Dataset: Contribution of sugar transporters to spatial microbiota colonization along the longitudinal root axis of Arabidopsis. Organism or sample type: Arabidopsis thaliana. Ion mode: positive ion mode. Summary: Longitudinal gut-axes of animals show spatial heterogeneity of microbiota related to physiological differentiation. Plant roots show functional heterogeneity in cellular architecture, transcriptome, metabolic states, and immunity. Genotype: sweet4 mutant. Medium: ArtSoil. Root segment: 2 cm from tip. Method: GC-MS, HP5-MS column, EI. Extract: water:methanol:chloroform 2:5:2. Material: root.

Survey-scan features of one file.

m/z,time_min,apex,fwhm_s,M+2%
277.1,14.53,9.7e3,2,15
364.1,14.53,6.2e3,2,-
172.0,14.53,4.4e3,3,-
264.0,14.53,1.5e3,4,-
202.0,14.54,2.4e3,3,-
291.1,14.54,2.2e3,2,-
336.0,14.54,1.5e3,2,-
346.0,14.58,1.6e3,2,-
129.0,14.59,1.3e4,2,-
220.1,14.59,8.0e3,2,-
177.0,14.59,2.1e3,2,-
222.0,14.59,1.7e3,2,-
376.1,14.59,1.5e3,3,-
365.2,14.59,8.7e3,2,17
142.0,14.59,6.7e3,4,-
221.1,14.59,6.0e3,2,-
301.1,14.59,4.7e3,2,-
361.1,14.59,4.3e3,2,23
345.1,14.59,3.9e3,2,30
375.1,14.59,3.4e3,2,-
163.0,14.59,3.4e3,2,-
233.0,14.59,3.4e3,2,-
321.1,14.59,1.7e3,2,-
451.2,14.59,1.6e3,2,29
406.1,14.59,1.6e3,3,-
265.0,14.59,1.5e3,2,-
319.1,14.59,9.4e3,2,-
435.2,14.59,7.6e3,2,15
70.0,14.59,7.5e3,2,-
89.0,14.59,6.4e3,3,-
104.0,14.59,4.7e3,3,-
113.0,14.59,4.5e3,2,-
118.0,14.59,4.1e3,2,-
197.0,14.59,3.9e3,2,-
169.0,14.59,3.4e3,2,-
271.0,14.59,3.1e3,2,-
291.1,14.59,2.5e3,3,-
466.2,14.59,2.4e3,2,23
343.1,14.59,1.9e3,2,-
212.0,14.59,1.7e3,2,-
111.0,14.59,1.6e3,3,-
421.1,14.59,1.6e3,2,28
318.1,14.60,1.6e4,2,-
115.0,14.60,1.6e4,2,-
143.0,14.60,1.4e4,2,-
215.1,14.60,1.4e4,2,-
260.1,14.60,1.3e4,2,-
175.0,14.60,1.2e4,2,-
315.1,14.60,1.2e4,2,-
86.0,14.60,1.2e4,2,-
186.1,14.60,1.1e4,2,-
329.1,14.60,1.1e4,2,-
257.1,14.60,1.0e4,2,-
200.0,14.60,1.0e4,2,-
231.1,14.60,9.9e3,2,-
84.0,14.60,9.1e3,2,-
314.1,14.60,8.8e3,2,-
230.1,14.60,7.8e3,2,-
85.0,14.60,7.8e3,2,-
199.0,14.60,7.6e3,2,-
216.1,14.60,7.5e3,2,-
229.1,14.60,7.5e3,2,-
160.0,14.60,7.4e3,2,-
141.0,14.60,6.8e3,2,-
155.0,14.60,6.5e3,2,-
285.1,14.60,6.5e3,2,-
134.0,14.60,6.5e3,2,-
144.0,14.60,5.6e3,2,-
71.1,14.60,5.5e3,2,-
228.0,14.60,5.4e3,2,-
208.0,14.60,5.1e3,2,-
145.1,14.60,4.9e3,2,-
241.1,14.60,4.7e3,2,-
156.0,14.60,4.5e3,2,-
213.0,14.60,4.4e3,2,-
135.0,14.60,4.4e3,2,-
119.0,14.60,4.2e3,2,-
150.0,14.60,3.8e3,2,-
341.1,14.60,3.8e3,2,-
161.0,14.60,3.7e3,2,-
61.0,14.60,3.5e3,2,-
227.0,14.60,3.5e3,2,-
272.0,14.60,3.4e3,2,-
270.0,14.60,3.1e3,3,-
273.1,14.60,3.0e3,2,-
98.0,14.60,2.7e3,2,-
269.0,14.60,2.7e3,2,-
304.1,14.60,2.6e3,2,-
256.0,14.60,2.6e3,2,-
184.0,14.60,2.3e3,2,-
88.0,14.60,2.2e3,2,-
284.1,14.60,2.2e3,2,-
93.0,14.60,1.6e3,3,-
302.1,14.60,1.2e4,2,-
277.1,14.60,9.7e3,3,18
214.1,14.60,6.2e3,1,-
303.1,14.60,6.2e3,2,-
198.0,14.60,5.9e3,2,-
114.0,14.60,5.6e3,2,-
445.2,14.60,4.8e3,1,-
87.0,14.60,4.5e3,2,-
185.1,14.60,4.2e3,2,-
232.1,14.60,4.1e3,2,-
286.0,14.60,3.7e3,2,-
170.1,14.60,3.4e3,2,-
176.0,14.60,3.3e3,2,-
340.0,14.60,2.4e3,1,-
240.1,14.60,2.1e3,2,-
168.0,14.60,2.1e3,2,-
287.1,14.60,1.9e3,2,-
150.9,14.60,1.9e3,2,-
342.1,14.60,1.8e3,2,-
444.1,14.60,1.8e3,1,-
364.2,14.61,5.4e3,2,-
388.1,14.64,1.9e3,2,-
402.2,14.64,3.1e3,2,-
299.1,14.66,1.6e3,6,-
146.1,14.70,5.4e3,3,-
295.1,14.70,2.9e3,2,-
241.1,14.72,3.2e3,4,-
98.0,14.74,2.3e3,3,-
198.0,14.74,2.7e3,2,-
84.0,14.75,5.2e3,3,-
432.2,14.75,4.2e3,2,-
141.0,14.75,3.9e3,2,-
168.0,14.75,3.1e3,2,-
433.2,14.75,3.0e3,2,-
61.0,14.75,3.0e3,3,-
81.0,14.75,1.7e3,3,-
249.0,14.75,1.6e3,2,-
175.0,14.75,1.4e4,2,-
173.1,14.75,1.3e4,2,-
102.1,14.75,1.3e4,2,-
275.1,14.75,1.3e4,2,-
186.1,14.75,1.2e4,2,-
210.1,14.75,1.2e4,2,15
172.1,14.75,1.1e4,2,-
276.1,14.75,1.1e4,2,-
83.0,14.75,1.1e4,2,-
215.1,14.75,1.0e4,2,-
202.1,14.75,1.0e4,2,-
115.0,14.75,8.7e3,2,-
247.1,14.75,8.5e3,2,-
245.1,14.75,8.5e3,2,-
132.0,14.75,8.1e3,2,-
333.1,14.75,7.1e3,2,-
265.1,14.75,6.7e3,2,21
268.1,14.75,6.6e3,2,-
235.1,14.75,6.1e3,2,-
390.2,14.75,5.6e3,2,28
169.0,14.75,5.5e3,2,-
259.1,14.75,4.8e3,2,-
82.0,14.75,4.7e3,2,-
87.0,14.75,4.7e3,3,-
187.0,14.75,4.6e3,2,-
214.1,14.75,4.5e3,2,-
99.0,14.75,4.5e3,3,-
86.0,14.75,4.4e3,3,-
334.1,14.75,4.4e3,2,-
209.0,14.75,4.4e3,2,-
170.0,14.75,4.3e3,2,-
88.0,14.75,4.1e3,2,-
151.0,14.75,3.9e3,2,-
336.1,14.75,3.7e3,2,15
248.1,14.75,3.6e3,2,-
261.1,14.75,3.5e3,2,-
67.0,14.75,3.3e3,4,-
389.1,14.75,3.3e3,2,-
359.1,14.75,3.1e3,2,-
346.1,14.75,3.0e3,2,-
152.0,14.75,3.0e3,2,-
97.0,14.75,2.9e3,3,-
257.1,14.75,2.8e3,2,-
360.1,14.75,2.5e3,2,-
196.0,14.75,2.5e3,2,-
434.2,14.75,2.2e3,2,-
185.0,14.75,2.0e3,2,-
350.1,14.75,2.0e3,2,-
182.0,14.75,1.9e3,3,-
110.0,14.75,1.8e3,3,-
314.1,14.75,1.7e3,2,-
237.0,14.75,1.6e3,2,-
284.0,14.75,1.5e3,2,-
273.1,14.75,1.5e3,2,-
376.2,14.75,1.6e4,2,15
269.1,14.75,1.5e4,2,-
114.0,14.75,1.3e4,2,-
343.1,14.75,1.3e4,2,-
145.0,14.75,1.2e4,2,-
142.0,14.75,1.1e4,2,-
243.1,14.75,1.1e4,2,-
332.1,14.75,1.1e4,2,-
466.3,14.75,1.0e4,2,20
366.2,14.75,9.8e3,2,9
116.1,14.75,9.5e3,2,-
128.1,14.75,9.4e3,2,-
464.2,14.75,9.1e3,2,-
344.1,14.75,9.0e3,2,-
279.1,14.75,8.2e3,2,-
302.1,14.75,7.8e3,2,-
256.1,14.75,7.7e3,2,-
270.1,14.75,7.1e3,2,-
331.1,14.75,6.9e3,3,-
242.1,14.75,6.4e3,2,-
358.2,14.75,6.0e3,2,-
345.1,14.75,5.9e3,2,-
113.0,14.75,5.7e3,2,-
228.1,14.75,5.5e3,2,-
304.1,14.75,5.2e3,2,-
260.1,14.75,5.1e3,2,-
240.0,14.75,4.8e3,2,-
448.2,14.75,4.8e3,2,26
330.1,14.75,4.5e3,2,-
200.0,14.75,4.0e3,2,-
554.3,14.75,3.3e3,2,27
290.1,14.75,3.1e3,2,-
303.1,14.75,3.0e3,3,-
316.1,14.75,2.9e3,3,-
271.0,14.75,2.9e3,3,-
286.0,14.75,2.7e3,2,-
342.1,14.75,2.6e3,2,-
393.1,14.75,2.6e3,2,-
112.0,14.75,2.3e3,3,-
480.2,14.75,2.3e3,2,-
328.1,14.75,2.2e3,2,-
236.0,14.75,2.2e3,2,-
258.0,14.75,2.1e3,2,-
420.1,14.75,2.1e3,2,-
254.0,14.75,2.1e3,2,-
180.0,14.75,2.0e3,2,-
272.1,14.75,2.0e3,2,-
347.1,14.75,1.9e3,2,-
107.0,14.75,1.9e3,3,-
335.1,14.75,1.9e3,2,-
523.2,14.75,1.7e3,2,-
379.1,14.75,1.6e3,2,-
363.2,14.75,1.5e3,2,-
288.0,14.75,1.5e3,2,-
68.0,14.75,1.5e3,3,-
422.2,14.76,4.0e3,2,25
111.0,14.76,2.4e3,2,-
140.0,14.76,1.8e3,3,-
315.0,14.76,1.7e3,3,-
405.1,14.76,1.6e3,3,-
200.1,14.80,5.2e3,2,-
176.1,14.80,3.8e3,2,-
313.2,14.80,1.9e3,2,-
128.1,14.80,9.3e3,2,-
228.1,14.80,5.0e3,2,-
329.1,14.80,3.3e3,2,-
140.0,14.80,3.2e3,2,-
434.3,14.80,2.9e3,2,-
230.1,14.81,1.2e4,2,-
146.0,14.81,4.0e3,2,-
243.0,14.81,3.5e3,2,-
273.1,14.81,3.1e3,2,-
330.1,14.81,2.6e3,2,-
518.3,14.81,1.4e4,2,28
428.2,14.81,9.0e3,2,-
403.2,14.81,5.7e3,2,-
404.2,14.81,3.0e3,2,-
430.2,14.81,2.8e3,1,-
503.2,14.81,2.1e3,2,-
357.1,14.81,2.1e3,2,-
246.0,14.81,1.6e3,2,-
154.1,14.82,1.6e4,2,-
254.1,14.82,6.5e3,2,-
155.1,14.82,4.4e3,3,-
316.1,14.86,1.9e3,2,-
389.1,14.86,1.8e3,2,-
299.2,14.88,4.8e3,2,-
210.1,14.90,4.1e3,2,-
228.1,14.90,2.4e3,2,-
309.1,14.90,2.1e3,2,-
145.0,14.90,1.8e3,4,-
130.1,14.90,7.7e3,2,-
221.1,14.90,4.8e3,2,-
214.0,14.90,4.2e3,2,-
234.1,14.90,3.4e3,2,-
102.0,14.90,3.3e3,3,-
275.0,14.90,1.8e3,2,-
96.0,14.90,1.7e3,5,-
89.0,14.91,1.1e4,2,-
291.1,14.91,9.8e3,2,25
277.1,14.91,9.2e3,2,-
201.1,14.91,8.5e3,2,-
235.1,14.91,6.9e3,2,14
143.0,14.91,4.6e3,2,-
101.0,14.91,4.2e3,3,-
268.1,14.91,3.7e3,2,-
172.0,14.91,3.4e3,3,-
173.0,14.91,3.0e3,2,-
274.1,14.91,2.8e3,2,-
245.0,14.91,2.7e3,2,-
244.1,14.91,2.7e3,2,-
246.1,14.91,2.6e3,2,-
232.0,14.91,2.6e3,2,-
300.1,14.91,2.6e3,3,-
269.1,14.91,2.2e3,2,-
302.1,14.91,2.1e3,2,-
262.1,14.91,1.8e3,2,-
259.0,14.91,1.8e3,2,-
365.1,14.91,1.8e3,2,-
114.0,14.91,1.7e3,3,-
270.0,14.91,1.7e3,2,-
233.1,14.91,1.2e4,2,-
307.1,14.91,1.1e4,2,-
191.0,14.91,9.5e3,2,15
305.1,14.91,8.5e3,2,-
230.1,14.91,7.1e3,2,-
163.0,14.91,5.3e3,2,-
190.1,14.91,5.2e3,2,-
231.1,14.91,4.7e3,2,-
177.0,14.91,4.1e3,2,-
203.1,14.91,3.9e3,3,-
186.1,14.91,3.7e3,2,-
306.1,14.91,3.6e3,2,-
376.2,14.91,3.2e3,2,21
337.1,14.91,2.8e3,2,20
169.0,14.91,2.5e3,3,-
344.1,14.91,2.2e3,2,-
247.1,14.91,2.1e3,2,-
273.1,14.91,2.1e3,2,-
216.1,14.91,2.1e3,2,-
279.1,14.91,2.0e3,2,-
215.0,14.91,1.9e3,2,-
222.0,14.91,1.5e3,2,-
278.1,14.91,3.4e3,2,-
83.0,14.91,2.5e3,3,-
242.0,14.91,2.3e3,2,-
347.1,14.91,2.0e3,2,-
202.1,14.93,7.1e3,2,-
328.1,14.93,3.4e3,2,-
280.1,14.95,1.1e4,2,-
179.0,14.95,6.1e3,2,-
281.1,14.95,4.4e3,2,-
354.2,14.95,3.7e3,2,-
265.0,14.95,1.9e3,2,-
180.0,14.95,1.9e3,2,-
355.1,14.95,1.8e3,2,-
333.1,14.95,2.5e3,3,-
382.1,14.95,2.4e3,2,17
245.1,14.96,2.4e3,2,-
299.2,14.97,3.0e3,2,-
244.0,15.01,3.6e3,2,-
205.1,15.02,1.2e4,2,-
307.1,15.02,3.5e3,2,22
319.1,15.02,1.6e4,2,16
217.1,15.02,1.1e4,3,-
229.0,15.02,1.8e3,2,-
204.1,15.03,7.4e3,2,-
363.1,15.06,1.5e3,2,-
346.1,15.07,1.6e3,3,-
143.0,15.08,2.2e3,4,-
160.0,15.08,3.4e3,2,-
319.1,15.08,2.3e3,3,-
205.1,15.09,1.5e4,2,-
117.0,15.09,1.1e4,2,-
334.1,15.09,7.5e3,2,9
259.0,15.09,3.6e3,2,-
331.1,15.09,3.6e3,3,-
304.1,15.09,3.0e3,2,-
450.2,15.09,2.1e3,4,-
258.0,15.09,2.0e3,3,-
359.1,15.10,4.5e3,2,-
345.1,15.10,3.8e3,2,-
449.1,15.10,3.1e3,2,-
215.1,15.10,3.0e3,2,-
361.1,15.10,2.9e3,2,-
303.1,15.10,2.8e3,2,-
360.1,15.10,2.5e3,2,-
260.0,15.10,1.9e3,3,-
257.0,15.10,1.7e3,2,-
355.0,15.12,3.5e3,2,-
221.0,15.13,4.9e3,4,-
503.1,15.13,3.1e3,2,-
281.0,15.13,8.3e3,2,20
429.1,15.13,3.5e3,2,-
341.0,15.13,2.8e3,2,-
430.1,15.13,1.7e3,2,-
217.1,15.17,1.1e4,3,19
361.1,15.17,3.6e3,2,20
169.0,15.18,1.5e3,2,-
319.1,15.19,2.2e3,3,16
331.1,15.24,4.8e3,4,-
446.2,15.25,1.8e3,3,-
246.0,15.28,3.2e3,2,-
227.1,15.29,3.6e3,2,-
318.1,15.29,1.9e3,2,-
333.1,15.32,4.7e3,3,-
292.1,15.32,4.4e3,2,-
319.1,15.32,4.7e3,3,-
334.1,15.32,2.1e3,2,-
332.1,15.33,2.3e3,2,-
293.1,15.33,1.7e3,3,-
361.1,15.33,4.2e3,2,-
221.0,15.33,3.1e3,5,-
229.0,15.33,1.7e3,3,-
129.0,15.33,9.5e3,2,-
203.1,15.33,4.0e3,2,-
